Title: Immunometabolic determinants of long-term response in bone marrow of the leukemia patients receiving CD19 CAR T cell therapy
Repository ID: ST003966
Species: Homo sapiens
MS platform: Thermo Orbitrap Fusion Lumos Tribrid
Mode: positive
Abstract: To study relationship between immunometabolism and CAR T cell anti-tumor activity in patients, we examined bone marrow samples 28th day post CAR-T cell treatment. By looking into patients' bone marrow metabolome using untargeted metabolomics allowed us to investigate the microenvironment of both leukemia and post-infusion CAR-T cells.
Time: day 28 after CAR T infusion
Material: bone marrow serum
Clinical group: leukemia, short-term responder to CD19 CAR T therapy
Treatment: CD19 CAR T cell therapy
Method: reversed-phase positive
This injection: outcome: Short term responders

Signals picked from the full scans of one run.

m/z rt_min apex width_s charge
125.9862 1.54 1.2e6 16 -
340.0025 1.56 1.3e6 4 -
421.0397 1.56 1.3e6 4 1
140.9819 1.56 1.2e6 2 -
132.0369 1.56 1.0e6 2 -
349.0182 1.56 9.9e5 5 1
241.0234 1.57 1.3e6 6 -
131.0307 1.57 1.0e6 6 -
446.0230 1.58 2.0e6 6 1
197.0594 1.58 1.1e6 6 -
214.0859 1.59 6.4e6 6 1
278.6455 1.59 5.9e6 2 2
437.0282 1.59 2.8e6 6 1
574.2940 1.59 2.4e6 3 1
141.0151 1.59 1.1e6 5 -
295.9765 1.59 1.1e6 7 -
417.0698 1.59 1.0e6 5 1
459.0101 1.59 9.7e5 6 1
210.0608 1.60 1.9e6 5 1
179.0489 1.60 1.2e6 6 -
129.0182 1.60 1.1e6 5 -
247.0076 1.60 1.1e6 7 -
229.1548 1.61 5.8e6 3 1
150.0583 1.61 3.5e6 5 -
433.0031 1.61 2.0e6 5 -
441.9980 1.61 1.3e6 5 1
541.7423 1.61 1.0e6 2 -
123.0804 1.61 9.4e5 4 -
323.1695 1.63 3.2e6 2 -
140.9820 1.63 1.4e6 5 -
194.1176 1.63 1.1e6 5 -
241.1548 1.63 1.0e6 10 -
213.1234 1.63 8.3e5 3 -
248.1493 1.64 1.3e6 3 -
129.0522 1.64 1.2e6 2 -
148.0968 1.65 1.4e6 3 -
137.0595 1.65 1.3e6 3 -
192.0689 1.65 1.1e6 2 -
121.0647 1.66 2.7e6 2 -
204.0631 1.66 2.4e6 3 -
118.0651 1.66 2.3e6 2 1
267.0588 1.66 1.8e6 2 -
245.0770 1.66 1.4e6 3 -
227.9984 1.66 1.3e6 3 -
344.1340 1.66 8.3e5 4 -
288.1895 1.67 3.2e6 2 1
200.1281 1.71 1.2e6 3 -
167.9770 1.72 3.4e6 174 -
138.9860 1.72 2.3e6 18 1
141.9586 1.72 2.2e6 6 1
190.9931 1.72 2.0e6 11 1
217.9596 1.72 8.3e5 6 -
322.0770 1.75 3.1e6 5 1
162.9981 1.75 1.4e6 23 -
130.0079 1.75 1.4e6 10 -
344.0587 1.75 1.3e6 5 1
171.1128 1.77 4.0e6 3 1
329.0198 1.79 9.8e5 4 -
196.1783 1.79 8.2e5 3 -
283.0577 1.80 4.8e6 3 1
202.9967 1.80 4.0e6 5 1
113.9637 1.80 2.3e6 35 -
420.0742 1.80 2.2e6 3 1
316.0329 1.80 2.0e6 3 -
405.1095 1.80 1.6e6 3 1
202.0325 1.80 1.5e6 6 -
305.0427 1.80 1.5e6 3 -
244.0234 1.80 1.3e6 5 -
306.0423 1.80 1.3e6 3 -
267.0802 1.80 1.3e6 3 1
226.0129 1.80 1.2e6 5 -
429.0896 1.80 1.0e6 3 -
167.0229 1.80 9.5e5 5 -
299.0302 1.80 9.1e5 3 -
287.0796 1.80 8.9e5 3 -
201.9905 1.80 8.5e5 5 -
218.0049 1.81 1.0e6 5 -
138.9860 1.85 2.3e6 3 -
125.9862 1.90 1.2e6 4 -
138.9860 1.92 2.4e6 6 -
130.0080 1.93 1.4e6 11 -
140.9820 1.94 2.0e6 19 -
137.9869 1.96 2.8e6 30 -
128.9508 1.96 1.2e6 16 -
130.9665 1.96 9.1e5 9 -
226.0936 2.02 3.0e6 5 1
152.0567 2.02 2.2e6 6 1
184.9925 2.02 1.6e6 4 -
212.9873 2.02 9.4e5 4 -
137.9868 2.05 2.5e6 2 1
138.9860 2.05 2.4e6 3 -
140.9819 2.10 1.9e6 6 -
167.1630 2.13 3.1e6 6 1
284.0991 2.13 1.4e6 5 1
138.9860 2.18 2.6e6 13 -
130.0080 2.18 1.4e6 10 -
130.9664 2.18 9.1e5 5 -
128.9508 2.22 1.2e6 13 -
140.9820 2.23 2.2e6 7 -
137.0458 2.25 3.5e6 3 1
184.9925 2.26 1.3e6 4 -
140.9820 2.29 2.1e6 6 -
113.9637 2.29 2.0e6 7 -
130.0079 2.29 1.3e6 6 -
128.9507 2.30 1.2e6 15 -
129.0658 2.30 8.3e5 3 -
140.9820 2.37 2.3e6 3 -
126.1364 2.37 1.7e6 104 -
294.1551 2.37 8.9e5 12 1
276.1442 2.37 8.5e5 11 1
141.9586 2.38 3.6e6 35 -
138.9861 2.38 2.7e6 11 -
113.9637 2.38 2.1e6 32 -
130.9664 2.38 8.7e5 8 -
130.0079 2.40 1.4e6 7 -
141.9585 2.43 3.5e6 3 -
153.0658 2.45 5.0e6 3 -
140.9820 2.45 2.3e6 3 -
125.9862 2.47 1.5e6 37 -
130.0079 2.47 1.4e6 6 -
153.0659 2.48 6.5e6 3 1
138.9861 2.51 2.5e6 7 -
140.9820 2.52 2.2e6 15 1
141.9586 2.57 3.6e6 15 -
130.9664 2.57 8.1e5 5 -
128.9507 2.60 1.3e6 16 -
184.9925 2.61 3.3e6 6 1
156.9975 2.61 1.0e6 6 -
203.0030 2.62 9.0e5 6 -
138.9860 2.65 2.4e6 5 1
130.0079 2.70 1.3e6 6 -
141.9585 2.75 3.6e6 10 -
125.9862 2.78 1.5e6 17 -
130.9664 2.80 8.3e5 5 -
140.9820 2.83 2.2e6 10 -
128.9507 2.85 1.3e6 7 -
137.9869 2.90 2.9e6 72 1
140.9820 2.90 2.3e6 5 -
130.0079 2.90 1.5e6 26 1
125.9862 2.91 1.6e6 7 -
113.9636 2.93 2.0e6 23 -
125.9862 2.96 1.7e6 3 -
130.9664 2.98 9.0e5 10 -
158.9613 2.99 6.1e6 363 -
140.9820 2.99 2.3e6 18 -
167.0562 3.07 9.2e5 6 1
128.9507 3.09 1.2e6 9 -
125.9862 3.13 1.8e6 7 -
138.9861 3.18 2.7e6 41 -
130.0079 3.19 1.3e6 4 -
116.9661 3.23 5.9e6 82 -
141.9585 3.23 3.7e6 18 -
128.9507 3.23 1.1e6 9 -
125.9862 3.26 1.6e6 6 -
125.9862 3.30 1.5e6 2 -
116.9662 3.31 5.9e6 6 -
130.0079 3.31 1.3e6 3 -
116.9662 3.37 5.8e6 2 -
113.9637 3.37 1.9e6 27 -
125.9862 3.37 1.6e6 6 -
130.0079 3.37 1.4e6 3 -
140.9820 3.41 2.2e6 10 -
130.0079 3.41 1.3e6 2 -
128.9507 3.43 1.0e6 5 -
130.0079 3.44 1.4e6 3 -
125.9862 3.45 1.7e6 4 -
137.9869 3.49 2.9e6 57 -
128.9507 3.51 1.0e6 2 -
125.9862 3.52 1.6e6 3 -
130.0079 3.52 1.4e6 7 -
141.9586 3.59 3.9e6 28 -
140.9820 3.59 2.2e6 6 -
209.0921 3.66 3.8e6 6 1
192.0656 3.66 1.6e6 6 1
128.9507 3.68 1.1e6 10 -
140.9820 3.70 2.2e6 6 -
130.0079 3.71 1.3e6 11 -
116.9663 3.73 6.5e6 3 -
141.9586 3.79 3.8e6 17 -
140.9820 3.79 2.2e6 7 -
113.9637 3.79 1.8e6 6 -
130.0079 3.79 1.2e6 5 -
125.9862 3.80 1.6e6 18 -
113.9637 3.84 1.7e6 2 1
128.9507 3.85 9.3e5 5 -
114.9711 3.86 9.8e5 124 -
125.9862 3.87 1.6e6 3 -
130.0079 3.88 1.2e6 2 -
128.9507 3.90 9.9e5 2 -
130.0079 3.92 1.2e6 4 -
135.9454 3.92 8.7e5 13 -
140.9819 3.93 1.9e6 2 1
125.9862 3.95 1.6e6 3 -
138.9861 3.97 2.5e6 9 -
140.9820 3.97 2.0e6 3 -
113.9637 3.97 1.8e6 11 -
135.9454 3.97 9.0e5 6 -
128.9507 3.98 1.1e6 10 -
153.1274 4.00 8.4e5 129 -
145.0495 4.02 8.6e5 3 -
